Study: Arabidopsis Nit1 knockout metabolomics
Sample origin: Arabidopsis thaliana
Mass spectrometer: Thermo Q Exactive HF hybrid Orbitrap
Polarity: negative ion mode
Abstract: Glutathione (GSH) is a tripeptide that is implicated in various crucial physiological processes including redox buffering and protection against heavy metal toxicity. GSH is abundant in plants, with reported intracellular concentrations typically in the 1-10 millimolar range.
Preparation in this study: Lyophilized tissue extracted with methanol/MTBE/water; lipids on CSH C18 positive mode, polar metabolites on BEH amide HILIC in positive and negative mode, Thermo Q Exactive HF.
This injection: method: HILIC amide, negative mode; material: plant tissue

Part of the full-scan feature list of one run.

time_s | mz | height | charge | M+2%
292 | 614.174 | 4.3e5 | 1 | -
292 | 587.155 | 2.8e5 | - | -
292 | 429.068 | 2.9e6 | 1 | 5
292 | 122.032 | 1.9e6 | 1 | -
292 | 551.178 | 1.8e6 | 1 | 8
293 | 112.987 | 3.9e6 | - | -
293 | 115.003 | 2.4e6 | 1 | -
293 | 447.078 | 2.8e5 | 1 | -
293 | 219.029 | 2.7e5 | - | -
294 | 117.018 | 1.0e6 | - | -
294 | 91.002 | 1.8e6 | - | -
295 | 640.153 | 4.8e5 | 1 | -
295 | 577.157 | 2.0e6 | 1 | 7
295 | 469.081 | 6.8e5 | 1 | -
295 | 352.104 | 6.0e5 | - | -
296 | 239.077 | 3.5e6 | 1 | 2
297 | 416.106 | 2.1e6 | 1 | 8
297 | 115.003 | 9.7e5 | - | -
297 | 281.070 | 5.6e5 | 1 | -
298 | 161.008 | 3.6e6 | 1 | -
298 | 112.987 | 3.2e6 | - | -
298 | 224.023 | 1.6e6 | 1 | 5
298 | 139.006 | 9.5e5 | - | -
298 | 381.032 | 8.9e5 | 1 | -
298 | 351.981 | 6.4e5 | - | -
298 | 329.019 | 5.5e5 | - | -
298 | 414.035 | 4.0e5 | 1 | -
298 | 288.930 | 3.4e5 | - | -
298 | 335.986 | 5.9e5 | 1 | -
298 | 430.121 | 5.0e5 | 1 | -
298 | 324.945 | 4.9e5 | - | -
298 | 163.024 | 4.6e5 | - | -
298 | 173.045 | 3.6e5 | - | -
298 | 395.193 | 3.0e5 | - | -
298 | 165.076 | 2.9e5 | - | -
298 | 321.100 | 2.7e5 | - | -
299 | 341.996 | 3.1e5 | - | -
300 | 112.987 | 2.9e6 | - | -
300 | 464.088 | 9.1e5 | - | -
300 | 194.103 | 2.2e6 | 1 | -
